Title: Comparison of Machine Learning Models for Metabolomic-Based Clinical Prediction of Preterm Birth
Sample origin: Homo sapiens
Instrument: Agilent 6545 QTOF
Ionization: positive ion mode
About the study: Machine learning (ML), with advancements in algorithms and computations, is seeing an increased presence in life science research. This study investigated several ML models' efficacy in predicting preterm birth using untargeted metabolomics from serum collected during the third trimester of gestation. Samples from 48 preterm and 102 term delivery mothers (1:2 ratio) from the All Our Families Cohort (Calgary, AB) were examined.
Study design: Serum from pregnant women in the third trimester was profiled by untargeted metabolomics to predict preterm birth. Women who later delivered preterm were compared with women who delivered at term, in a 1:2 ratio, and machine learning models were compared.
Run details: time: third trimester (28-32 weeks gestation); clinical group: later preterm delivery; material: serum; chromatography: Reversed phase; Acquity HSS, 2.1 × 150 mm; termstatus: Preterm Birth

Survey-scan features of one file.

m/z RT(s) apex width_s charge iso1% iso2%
250.104 91 7.7e2 5 - - -
196.096 92 5.2e2 8 - - -
316.135 92 3.1e3 6 1 12 -
277.147 92 6.7e2 9 - - -
291.069 92 3.7e3 5 1 12 -
366.143 92 5.7e2 6 - - -
191.023 93 5.1e2 11 - - -
325.090 93 7.3e2 6 - - -
229.067 93 1.7e3 24 - - -
285.177 93 1.5e3 4 - - -
393.189 93 1.2e3 5 - - -
232.026 93 8.0e2 6 - - -
154.084 94 3.9e3 5 - - -
262.096 94 2.7e3 7 - - -
432.236 94 6.3e2 4 - - -
217.154 94 8.9e2 4 - - -
354.142 94 9.0e2 7 - - -
128.070 95 2.0e3 7 - - -
365.140 95 1.2e3 8 - - -
109.076 95 9.3e2 5 - - -
312.120 96 1.0e3 6 - - -
163.047 96 7.0e2 6 - - -
190.107 97 1.2e3 6 - - -
98.060 97 2.0e3 6 - - -
138.052 98 2.8e3 6 - - -
182.080 98 1.3e3 7 - - -
242.099 98 5.4e2 13 - - -
213.092 98 1.2e3 5 - - -
136.046 99 5.3e2 15 - - -
186.055 100 5.9e2 5 - - -
251.020 100 5.3e2 4 - - -
251.136 100 1.1e3 6 - - -
191.972 100 5.7e2 53 - - -
150.052 101 3.8e3 10 - - -
241.067 101 6.2e2 11 - - -
152.069 101 1.2e3 9 - - -
94.504 101 1.3e3 28 - - -
204.123 102 1.4e3 7 - - -
97.969 102 7.8e2 92 - - -
88.075 102 8.9e2 6 - - -
286.043 102 8.5e2 33 - - -
153.065 103 3.3e3 7 - - -
246.206 103 1.1e3 7 - - -
102.001 103 8.1e2 5 - - -
225.123 103 6.7e2 7 - - -
96.044 103 6.0e2 5 - - -
86.517 103 2.8e3 52 - - -
146.118 103 1.0e3 6 - - -
323.063 103 6.1e2 8 - - -
165.063 104 9.0e2 7 - - -
200.128 104 5.4e2 8 - - -
175.059 104 2.0e3 5 - - -
113.029 105 5.4e2 26 - - -
289.089 105 2.7e3 4 1 10 -
162.036 105 1.4e3 7 - - -
237.035 105 1.1e3 7 - - -
365.086 105 3.2e3 5 1 13 -
198.148 105 1.8e3 5 - - -
253.068 105 9.8e2 5 - - -
166.047 105 8.2e2 8 - - -
131.001 106 2.7e3 18 - - -
189.010 106 2.4e3 7 - - -
112.991 106 1.4e3 24 - - -
284.110 106 5.7e2 18 - - -
361.077 107 5.7e2 5 - - -
314.120 107 5.5e2 14 - - -
97.991 107 5.5e2 5 - - -
184.028 107 5.3e2 7 - - -
115.075 107 5.2e2 7 - - -
197.078 107 5.1e2 6 - - -
155.068 107 3.4e3 6 1 9 -
66.004 107 2.1e3 53 - - -
124.990 107 1.7e3 5 - - -
166.018 107 5.1e2 4 - - -
133.051 107 1.3e3 5 - - -
327.095 107 9.4e2 6 - - -
216.132 107 8.5e2 7 - - -
69.033 107 6.5e2 4 - - -
235.047 108 3.2e3 8 1 10 -
179.079 108 1.0e3 9 - - -
109.023 108 7.2e2 6 - - -
193.997 108 2.2e3 54 - - -
227.052 108 6.3e2 10 - - -
303.036 108 5.5e2 7 - - -
72.937 109 1.6e3 55 - - -
137.019 109 9.0e2 55 - - -
203.138 109 2.4e3 6 - - -
321.015 109 5.2e2 57 - - -
141.049 109 5.3e2 6 - - -
169.056 110 2.4e3 6 - - -
201.073 111 1.2e3 23 - - -
95.026 111 1.2e3 7 - - -
188.128 111 7.6e2 9 - - -
151.096 111 1.0e3 6 - - -
125.069 112 6.0e2 6 - - -
143.068 112 2.8e3 6 - - -
255.083 112 1.2e3 9 - - -
275.109 113 1.0e3 10 - - -
157.047 113 1.1e3 7 - - -
259.078 113 1.0e3 10 - - -
